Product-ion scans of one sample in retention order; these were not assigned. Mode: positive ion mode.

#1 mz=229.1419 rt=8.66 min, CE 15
strong (>30%): 225.9264 205.7657 196.9400 194.8728 191.9438 171.9025 150.9156 150.9095 149.9084 132.9023 130.9086 119.0869
medium (5-30%): 213.0696 195.0092 171.9520 160.8842 153.9102 146.9220 140.9204 135.1413 134.9005 132.9103 130.9212 116.9483 111.8923

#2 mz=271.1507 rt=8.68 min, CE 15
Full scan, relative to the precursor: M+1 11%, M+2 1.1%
strong (>30%): 271.1495 235.0477 214.0584 213.9052 157.8957 150.9173 132.9035 120.9810 112.9023 106.9648
medium (5-30%): 254.9208 210.8984 197.0229 197.0049 192.8696 180.9232 174.9010 174.8678 173.9326 158.8876 156.8898 155.9723 154.9850 134.9951 116.9313 116.0420 114.9006 112.9059

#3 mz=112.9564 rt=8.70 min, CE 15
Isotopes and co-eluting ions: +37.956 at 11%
strong (>30%): 109.0360 107.9208 101.7034

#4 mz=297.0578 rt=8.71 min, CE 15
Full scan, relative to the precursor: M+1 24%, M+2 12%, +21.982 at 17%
strong (>30%): 297.0537 257.2143 216.8213 207.8859 194.8724 182.1511 179.9627 178.8799 173.8559 172.8804 171.8546 161.1384 154.9796 144.0341 140.9169 130.9275 120.9789 115.8640 112.9232
medium (5-30%): 220.8816 214.9198 210.9524 206.8720 197.0078 173.9075 171.0950 157.0639 124.9897

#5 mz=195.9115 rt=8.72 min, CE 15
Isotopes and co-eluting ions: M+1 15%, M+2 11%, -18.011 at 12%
strong (>30%): 154.9824 143.0162 138.9714 138.9530 136.9724 127.9707 106.9625
medium (5-30%): 174.9954 166.9266 153.0470 152.0608 143.1704 137.9747 136.0650 134.8941 120.9519 114.9806 114.9348

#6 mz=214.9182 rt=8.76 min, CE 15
strong (>30%): 157.9143 157.0261 150.9854 147.9951 141.0091 136.9322 133.9398 132.9058 131.9303 130.9259 118.9307 118.9200
medium (5-30%): 180.9305 174.0130

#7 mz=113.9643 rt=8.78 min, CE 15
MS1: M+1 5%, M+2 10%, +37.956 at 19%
strong (>30%): 111.5899 109.1800 107.0737 104.8235

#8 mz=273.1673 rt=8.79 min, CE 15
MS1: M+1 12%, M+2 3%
strong (>30%): 273.1647 252.1916 235.0453 211.9244 197.0099 191.0414 158.8921 154.9856 138.9893 133.9053
medium (5-30%): 262.8963 235.8697 230.9161 215.1786 215.0189 210.8793 203.0630 200.9290 199.0272 197.0039 136.9749 136.9704 135.0754 134.9026 133.0896 131.9181 112.9215 111.8957

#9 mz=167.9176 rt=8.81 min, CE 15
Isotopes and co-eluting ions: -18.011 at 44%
strong (>30%): 136.9726 134.9915

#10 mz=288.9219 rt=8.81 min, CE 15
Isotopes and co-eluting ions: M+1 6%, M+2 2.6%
strong (>30%): 272.9359 269.2222 257.1967 251.0159 242.0827 232.8271 230.9097 229.8747 227.8886 227.1274 215.0181 214.8747 211.8833 205.1049 201.8906 191.9443 188.8549 182.8745 172.8579 170.8689 156.9807 133.9281 132.9050 130.9257 129.8794 127.8963 122.0688 110.0939

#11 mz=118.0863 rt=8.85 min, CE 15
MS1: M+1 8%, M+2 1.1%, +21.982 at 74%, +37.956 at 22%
strong (>30%): 118.0855 117.0316

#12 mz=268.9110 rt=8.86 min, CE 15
strong (>30%): 223.8144 214.8307 209.9059 209.8801 208.8996 200.1111 193.8505 192.9561 192.8724 190.8883 185.8875 182.9395 172.8602 169.8666 168.8694 164.8829 159.8694 157.8921 156.8886 153.9461 136.0667 133.9862 132.9057 128.8944 128.8767 122.9476 119.9759 106.9625

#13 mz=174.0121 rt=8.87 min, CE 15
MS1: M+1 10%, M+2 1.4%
strong (>30%): 148.0014 147.0066 137.1176 137.0412 119.0280 116.9465
medium (5-30%): 156.9815 154.8997 135.0442 118.9236 110.0775 105.0166 101.0177

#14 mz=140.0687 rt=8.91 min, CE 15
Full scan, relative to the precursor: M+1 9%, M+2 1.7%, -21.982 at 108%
strong (>30%): 132.7389 121.0276 110.6787 107.2316 102.0145 100.9599

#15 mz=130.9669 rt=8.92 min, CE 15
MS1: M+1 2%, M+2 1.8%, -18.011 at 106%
strong (>30%): 131.1153 130.0651

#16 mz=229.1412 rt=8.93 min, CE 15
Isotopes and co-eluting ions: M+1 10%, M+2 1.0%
strong (>30%): 132.9037 111.8948
medium (5-30%): 229.1382 196.9430 196.9366 191.8310 189.9289 186.0923 171.8539 169.9175 155.0870 152.9048 151.9014 150.9154 150.0126 149.9040 149.0786 144.9378 139.8636 130.9233 128.9421 128.9103 114.9194

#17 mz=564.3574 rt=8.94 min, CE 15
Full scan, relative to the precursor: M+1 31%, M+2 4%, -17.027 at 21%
strong (>30%): 564.3533 535.2310 535.0596 529.2976 527.8859 501.7150 498.5481 463.9448 462.2026 460.7977 452.7780 452.7324 416.7324 411.4789 388.6534 382.7628 361.2724 353.3357 352.7807 301.8112 278.8365 256.8430 247.0865 173.1360 160.9192 158.9622 152.8875 126.0520

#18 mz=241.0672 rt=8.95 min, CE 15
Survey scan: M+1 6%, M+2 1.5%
strong (>30%): 224.0838 222.9130 196.9894 187.8509 174.9007 162.9192 156.9717 156.8913 151.9243 149.9058 146.0697 138.9076
medium (5-30%): 160.9940 160.9883 151.9095 141.9201 135.9488 132.9032 124.9371 124.0109

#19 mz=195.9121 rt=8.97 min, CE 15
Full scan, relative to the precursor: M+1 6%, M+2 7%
strong (>30%): 157.9395 154.9805 149.9187 136.9701 122.9522 106.9616
medium (5-30%): 182.0720 176.9356 171.0631 156.9769 156.9635 155.0737 154.9863 144.9980 139.9656 139.1452 138.9654 138.9545 137.9705 132.9914 123.9856 119.9495 113.9642 106.0670

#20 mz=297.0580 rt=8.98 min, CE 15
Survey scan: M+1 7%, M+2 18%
strong (>30%): 255.8736 255.1097 240.7400 237.8150 225.1013 223.8796 221.8342 212.9232 208.9315 207.1225 192.8853 190.0051 176.8868 172.8632 170.9313 168.0268 133.8608 106.9634
medium (5-30%): 240.8884 235.0483 233.8552 192.8701 188.8303 173.8501 132.9204 118.9105 114.9497 113.9669

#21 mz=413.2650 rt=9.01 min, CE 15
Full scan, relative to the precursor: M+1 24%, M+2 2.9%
strong (>30%): 413.2635 394.9349 375.1375 316.7828 285.3038 278.8319 278.3118 264.8140 233.8512 160.0470
medium (5-30%): 348.9380 337.7651 332.7890 314.9323 314.8800 308.8668 306.6982 301.1402 296.8897 290.8039 277.7629 264.9433 256.9198 249.8111 248.1406 234.8348 219.0468 173.0827

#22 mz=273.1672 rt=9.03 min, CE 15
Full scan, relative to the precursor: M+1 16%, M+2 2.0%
strong (>30%): 273.1663
medium (5-30%): 215.0200 198.9341 197.0080 173.8691 172.8601 132.9055 126.8772
weak (<5%): 267.1473 258.9030 235.0526 235.0423 232.8597 216.0200 214.9455 204.8357 199.2174 198.8495 195.0130 193.9122 177.8758 154.9863 149.9051 138.9854 136.9727 134.9419 118.0892 114.9005

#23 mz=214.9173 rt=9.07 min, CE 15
strong (>30%): 213.0620 153.9704 147.9933 136.9310 130.9281 118.9192
medium (5-30%): 201.0491 176.0829 174.0150 173.0354 172.1110 158.9210 156.8844 149.0969 149.0021 148.9381 147.9980 133.9127 132.9587 128.9284 125.9803 121.9645 120.0858 106.9607 102.9482

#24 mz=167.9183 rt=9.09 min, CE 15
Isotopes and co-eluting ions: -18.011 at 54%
strong (>30%): 113.9630 112.9545
medium (5-30%): 136.0324 120.9785 115.0567

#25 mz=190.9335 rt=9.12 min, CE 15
strong (>30%): 175.9195 167.9164 162.0484 151.0984 135.0458 132.9038 130.9264 120.9770 107.1389 107.0486 104.9562
medium (5-30%): 162.8657 151.0608 138.1030 137.0478 131.0673 114.1208 104.9601

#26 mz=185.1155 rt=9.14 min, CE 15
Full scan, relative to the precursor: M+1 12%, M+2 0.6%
strong (>30%): 160.9241 138.9854 120.9783 120.9743 117.0685 101.9681 100.9579

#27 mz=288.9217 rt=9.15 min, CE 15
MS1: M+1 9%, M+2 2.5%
strong (>30%): 272.9366 254.9374 252.8966 249.0465 249.0041 242.8514 234.0149 231.9984 229.8724 215.8825 214.8523 212.8673 210.8715 188.8573 173.8609 172.8591 171.8559 162.9010 156.0155 153.0037 141.0093 132.9007 131.8806 130.9297 130.9253 130.9165 128.8727 109.0275

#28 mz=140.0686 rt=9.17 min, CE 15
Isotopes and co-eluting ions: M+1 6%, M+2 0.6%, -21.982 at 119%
strong (>30%): 138.4601 134.3583 129.7277 126.6514 115.3962 114.8185 112.9119 112.2342 108.3742 103.2021
medium (5-30%): 113.9186

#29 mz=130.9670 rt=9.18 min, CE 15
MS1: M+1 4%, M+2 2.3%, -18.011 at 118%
strong (>30%): 112.9573

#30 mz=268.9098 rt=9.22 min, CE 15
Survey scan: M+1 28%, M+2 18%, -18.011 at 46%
strong (>30%): 254.9170 228.8979 224.9111 210.8777 208.9063 208.9010 206.8961 199.9379 198.9651 198.9344 192.8694 190.8940 174.0144 172.8861 172.1140 171.8586 153.0037 151.9092 149.0013 147.9981 146.0452 144.9072 112.9006
medium (5-30%): 221.8800 207.9057 187.8764 140.8695 127.8901

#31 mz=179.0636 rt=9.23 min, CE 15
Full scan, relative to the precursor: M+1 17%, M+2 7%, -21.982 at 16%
strong (>30%): 179.0621 153.0685 140.0413 138.9671 137.0411 118.9239 115.0162
medium (5-30%): 152.0638 149.0092 140.8982 136.0227 120.9533 108.0011 100.9313

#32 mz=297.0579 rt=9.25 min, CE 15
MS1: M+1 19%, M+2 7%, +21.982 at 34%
strong (>30%): 293.2337 286.7946 282.8667 281.9717 265.2289 239.0603 238.1885 234.0819 233.0841 226.7458 217.0234 209.8746 206.7767 205.8913 204.7577 198.9417 196.9218 191.8103 187.8509 171.8598 148.9329 141.8757 137.0288 134.9429 131.9349 127.8846 116.9976 108.0962

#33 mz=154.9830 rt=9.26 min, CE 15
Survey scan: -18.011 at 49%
strong (>30%): 140.0539 136.9752 114.9526 113.9645 113.9538

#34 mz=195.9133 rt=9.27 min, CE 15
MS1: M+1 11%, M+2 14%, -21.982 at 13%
strong (>30%): 155.1210 138.9629 136.9720
medium (5-30%): 189.0528 184.0627 172.0022 166.1730 155.9847 154.9889 154.9839 154.0002 152.0919 150.9145 148.9115 146.0925 140.9605 137.9734 106.9602 105.9629

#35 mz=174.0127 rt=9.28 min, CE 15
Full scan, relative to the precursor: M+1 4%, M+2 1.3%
strong (>30%): 150.0456 145.0741 142.0789 116.9311 103.0523 100.9356

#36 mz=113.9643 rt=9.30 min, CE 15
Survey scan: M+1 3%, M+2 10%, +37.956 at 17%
strong (>30%): 108.9924 104.1401 103.8862 101.9540

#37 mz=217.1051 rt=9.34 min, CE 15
strong (>30%): 215.0830 184.0408 136.9302 120.9521 118.9262
medium (5-30%): 194.9594 150.9158 149.0631 147.9965 144.9590 138.9626 137.0326 128.0617 127.8883 118.9186 111.0422

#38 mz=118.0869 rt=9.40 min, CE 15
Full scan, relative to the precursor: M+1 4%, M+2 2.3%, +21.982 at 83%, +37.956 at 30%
strong (>30%): 118.0912

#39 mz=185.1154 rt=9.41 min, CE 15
strong (>30%): 138.9880 133.9584 120.9762
medium (5-30%): 166.0975 136.9714 101.8952

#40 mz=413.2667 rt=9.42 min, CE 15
strong (>30%): 398.1509 397.8064 377.1794 373.8167 372.9983 355.8097 353.8076 337.8379 327.7209 325.8066 312.9339 311.8375 307.9695 301.1349 295.0940 282.8092 274.9255 265.8056 261.2749 256.9197 248.8313 237.0750 227.8082 222.8615 217.7935 212.8707 211.0554 186.0178

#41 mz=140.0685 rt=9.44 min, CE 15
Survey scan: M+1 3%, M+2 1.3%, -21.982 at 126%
strong (>30%): 127.8474 119.9687 101.0049 100.9562

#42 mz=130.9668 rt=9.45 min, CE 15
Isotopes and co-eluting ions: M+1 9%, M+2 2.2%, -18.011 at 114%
strong (>30%): 104.5913 103.0554 102.2099

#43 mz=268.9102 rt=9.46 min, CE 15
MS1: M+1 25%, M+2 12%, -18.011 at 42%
strong (>30%): 254.0073 253.8672 230.0721 229.2551 229.1194 210.8795 209.8711 208.9548 208.9021 208.8978 201.8650 192.9275 186.9185 182.9346 181.0380 167.9136 158.8961 156.8881 156.8836 140.9142 133.9810 128.8962 120.9517 117.9079 114.9870 110.9745
medium (5-30%): 213.8839 123.9981

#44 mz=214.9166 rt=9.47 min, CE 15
strong (>30%): 200.0751 153.0703 149.0009 147.9976 145.0194 143.9946
medium (5-30%): 170.0254 157.0255 156.0664 149.9963 139.8654 136.9710 136.9367 136.9067 133.9255 131.0489 130.9426 128.9288 128.0626 118.9218

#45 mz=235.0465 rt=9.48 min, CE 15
strong (>30%): 225.1273 222.8216 203.0690 170.9232 150.9159 149.9077 133.9136 132.9036 130.9081
medium (5-30%): 218.9303 199.9418 177.9020 172.8686 167.9165 156.8913 153.9650 152.9021 151.9188 150.9767 150.9652 150.8876 149.9029 146.9449 136.8969 132.9274 121.1144 112.9643 106.9557

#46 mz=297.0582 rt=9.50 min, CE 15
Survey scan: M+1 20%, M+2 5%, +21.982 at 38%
strong (>30%): 292.2226 289.7094 287.0324 286.1082 267.0956 265.9198 260.1157 255.8788 213.9722 202.1080 198.8829 195.8817 194.0493 189.8730 182.8952 177.8694 177.0693 176.9298 176.1491 171.8588 148.0487 136.9750 136.9702 133.9034 132.9422 116.9094 115.0570 101.9349

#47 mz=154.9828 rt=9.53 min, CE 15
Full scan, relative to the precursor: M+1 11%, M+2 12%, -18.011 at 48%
strong (>30%): 137.9721 122.0611 115.9784 113.9649 113.9600

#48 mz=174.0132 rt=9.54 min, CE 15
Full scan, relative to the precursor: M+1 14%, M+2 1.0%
strong (>30%): 137.0435 136.9722 123.9863
medium (5-30%): 160.9050 154.9836 139.9876 139.0637 137.0395 130.0663 119.0315 114.9796

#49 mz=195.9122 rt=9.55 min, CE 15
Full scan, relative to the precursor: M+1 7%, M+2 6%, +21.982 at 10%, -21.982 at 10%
strong (>30%): 138.9518 136.9723
medium (5-30%): 156.9776 156.9666 155.9838 154.9890 154.9832 143.0732 139.9507 139.0405 137.9676 136.0530 120.9570 118.9631 118.9582 113.9667 113.9612 110.0701 108.9608 107.9616 107.1400 106.9648 104.0501

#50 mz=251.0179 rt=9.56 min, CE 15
strong (>30%): 167.9146 149.9075 132.9050
medium (5-30%): 219.0176 210.9786 204.8984 202.9810 194.9639 194.9223 194.8996 193.9176 192.9308 191.9288 190.9339 185.9264 170.9267 170.2099 168.9267 167.9194 159.9971 154.9429 151.9080 150.9182 150.9133 150.0445 133.9107 133.1527 132.9008

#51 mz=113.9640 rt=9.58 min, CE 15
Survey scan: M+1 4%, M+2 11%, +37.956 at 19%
strong (>30%): 104.6507

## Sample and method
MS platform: Waters SYNAPT G2-S
